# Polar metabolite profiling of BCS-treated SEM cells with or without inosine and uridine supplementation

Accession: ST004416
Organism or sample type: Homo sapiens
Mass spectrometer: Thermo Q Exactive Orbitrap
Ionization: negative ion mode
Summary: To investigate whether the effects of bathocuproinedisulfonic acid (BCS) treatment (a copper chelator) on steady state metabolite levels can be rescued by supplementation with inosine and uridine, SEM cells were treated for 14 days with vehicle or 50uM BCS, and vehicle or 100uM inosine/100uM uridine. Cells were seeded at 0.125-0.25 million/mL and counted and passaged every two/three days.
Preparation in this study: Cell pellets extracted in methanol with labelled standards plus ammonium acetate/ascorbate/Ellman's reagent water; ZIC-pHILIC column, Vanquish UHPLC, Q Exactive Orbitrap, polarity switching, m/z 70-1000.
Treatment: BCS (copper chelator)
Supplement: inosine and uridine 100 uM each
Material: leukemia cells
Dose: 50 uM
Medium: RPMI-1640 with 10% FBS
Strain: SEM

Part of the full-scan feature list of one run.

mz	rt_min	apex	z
323.029	11.43	7.9e4	-
564.952	11.43	7.6e4	-
362.052	11.43	6.8e4	-
196.924	11.43	6.3e4	-
565.050	11.43	5.5e4	-
461.093	11.43	4.9e4	-
123.010	11.45	4.3e5	-
244.046	11.45	2.5e5	-
233.031	11.45	1.6e5	-
305.062	11.45	1.5e5	-
537.054	11.45	1.2e5	-
449.074	11.45	1.0e5	-
403.999	11.45	8.3e4	-
482.997	11.45	6.4e4	-
625.108	11.45	4.7e4	-
333.046	11.47	9.5e5	-
372.971	11.47	1.6e5	-
98.967	11.47	1.4e5	-
602.912	11.47	1.2e5	-
145.052	11.47	8.4e4	-
191.028	11.47	8.1e4	-
431.014	11.47	8.1e4	-
131.000	11.47	7.8e4	-
197.915	11.47	6.6e4	-
390.048	11.47	6.0e4	-
389.985	11.47	6.0e4	-
150.021	11.47	5.5e4	-
290.968	11.47	4.3e4	-
125.026	11.49	4.6e5	-
155.019	11.49	2.9e5	-
567.065	11.49	6.9e4	-
90.971	11.49	6.4e4	-
376.041	11.49	4.9e4	-
116.961	11.49	4.3e4	-
378.048	11.51	9.8e4	-
261.025	11.51	9.6e4	-
483.079	11.51	6.3e4	-
182.060	11.51	6.3e4	-
181.993	11.51	6.0e4	-
127.005	11.53	9.7e5	-
389.017	11.53	8.4e4	-
262.057	11.53	8.2e4	-
309.992	11.53	6.4e4	-
134.026	11.53	6.3e4	-
294.179	11.53	6.0e4	-
379.006	11.53	5.4e4	-
310.988	11.55	2.0e5	-
415.956	11.55	9.5e4	-
422.997	11.55	6.8e4	-
185.083	11.55	4.7e4	-
306.977	11.55	4.0e4	-
453.088	11.57	3.3e5	-
169.015	11.57	1.4e5	-
388.966	11.57	9.0e4	-
164.029	11.57	8.3e4	-
210.041	11.57	4.7e4	-
249.062	11.57	4.5e4	-
604.070	11.59	2.3e5	-
277.020	11.59	1.1e5	-
368.966	11.59	7.5e4	-
122.969	11.59	4.6e4	-
237.062	11.59	4.4e4	-
277.056	11.61	4.1e5	-
321.046	11.61	3.2e5	-
157.015	11.61	1.5e5	-
189.005	11.61	1.0e5	-
493.934	11.61	6.2e4	-
411.059	11.61	6.2e4	-
236.998	11.61	5.6e4	-
199.025	11.61	5.0e4	-
497.078	11.61	5.0e4	-
338.989	11.63	4.2e5	-
422.066	11.63	1.3e5	-
130.016	11.63	6.8e4	-
158.936	11.63	3.9e4	-
124.000	11.65	9.7e5	-
201.041	11.65	4.1e5	-
331.031	11.65	1.0e5	-
286.919	11.65	9.0e4	-
340.204	11.65	5.8e4	-
359.062	11.65	5.4e4	-
295.885	11.67	2.3e5	-
174.964	11.67	8.7e4	-
258.921	11.67	5.9e4	-
144.032	11.67	5.6e4	-
344.977	11.69	1.4e6	-
469.083	11.69	1.3e5	-
106.997	11.71	1.4e6	-
247.010	11.71	1.2e6	-
351.038	11.71	1.1e6	-
335.043	11.71	6.9e5	-
422.026	11.71	5.9e5	-
378.036	11.71	4.9e5	-
375.038	11.71	3.8e5	-
307.048	11.71	3.7e5	-
350.042	11.71	3.2e5	-
175.018	11.71	2.7e5	-
353.053	11.71	2.6e5	-
337.058	11.71	2.5e5	-
273.006	11.71	2.4e5	-
297.883	11.71	2.0e5	-
297.083	11.71	1.5e5	-
219.052	11.71	1.2e5	-
175.036	11.71	1.0e5	-
359.043	11.71	9.4e4	-
175.089	11.71	9.2e4	-
463.017	11.71	8.6e4	-
291.008	11.71	7.6e4	-
171.989	11.71	6.2e4	-
319.048	11.73	3.8e5	-
359.026	11.73	3.5e5	-
263.041	11.73	3.0e5	-
485.022	11.73	2.6e5	-
258.985	11.73	2.1e5	-
175.019	11.73	1.9e5	-
347.043	11.73	1.8e5	-
308.981	11.73	1.7e5	-
394.991	11.73	1.3e5	-
260.992	11.73	1.0e5	-
380.063	11.73	9.1e4	-
294.974	11.73	8.3e4	-
384.056	11.73	7.0e4	-
465.033	11.73	7.0e4	-
87.009	11.75	7.5e5	-
274.057	11.75	1.5e5	-
198.955	11.75	8.1e4	-
101.061	11.75	6.7e4	-
337.041	11.77	1.4e6	1
364.041	11.77	9.4e5	1
421.062	11.77	6.6e5	-
189.022	11.77	2.2e5	-
305.051	11.77	2.0e5	-
345.980	11.77	1.7e5	-
248.013	11.77	1.5e5	-
318.047	11.77	1.4e5	-
182.994	11.77	1.3e5	-
197.958	11.77	1.1e5	-
151.982	11.77	1.1e5	-
454.091	11.77	9.0e4	-
251.470	11.79	7.7e5	2
116.984	11.79	5.0e5	-
503.945	11.79	4.2e5	1
484.025	11.79	1.3e5	-
257.030	11.79	1.1e5	-
456.993	11.79	9.2e4	-
566.082	11.79	7.9e4	-
153.990	11.81	4.5e5	-
385.062	11.81	2.0e5	-
154.986	11.83	2.5e5	-
559.096	11.83	2.5e5	-
109.008	11.83	2.2e5	-
367.973	11.83	1.6e5	-
461.902	11.83	1.2e5	-
71.014	11.85	2.7e5	-
563.001	11.85	1.2e5	-
95.014	11.85	1.2e5	-
336.327	11.85	1.0e5	-
168.985	11.87	1.2e6	1
357.027	11.87	2.9e5	-
373.022	11.87	2.5e5	-
291.036	11.87	2.2e5	-
459.905	11.87	2.2e5	-
345.027	11.87	2.1e5	-
252.469	11.87	1.8e5	-
126.987	11.87	1.6e5	-
87.007	11.87	1.2e5	-
312.172	11.87	1.2e5	-
124.005	11.87	1.0e5	-
139.995	11.89	3.9e5	-
73.029	11.89	2.0e5	-
155.977	11.89	1.1e5	-
515.088	11.89	9.6e4	-
85.029	11.91	1.1e6	1
219.969	11.91	6.7e5	-
396.971	11.91	2.0e5	-
110.001	11.91	1.8e5	-
82.996	11.91	1.5e5	-
351.057	11.91	1.3e5	-
458.902	11.93	1.2e6	-
339.057	11.93	1.1e6	-
319.031	11.93	1.1e6	1
136.995	11.93	1.0e6	-
138.987	11.93	8.1e5	-
460.900	11.93	6.7e5	-
167.990	11.93	6.0e5	-
107.992	11.93	5.1e5	-
418.962	11.93	4.1e5	-
125.008	11.93	3.5e5	-
317.936	11.93	2.5e5	-
402.011	11.93	2.4e5	-
154.982	11.93	2.4e5	-
288.036	11.93	2.4e5	-
96.004	11.93	2.1e5	-
201.982	11.93	1.5e5	-
164.019	11.93	1.4e5	-
219.015	11.93	1.3e5	-
148.034	11.93	1.2e5	-
98.490	11.95	4.1e5	-
215.978	11.95	3.6e5	-
153.948	11.95	2.6e5	-
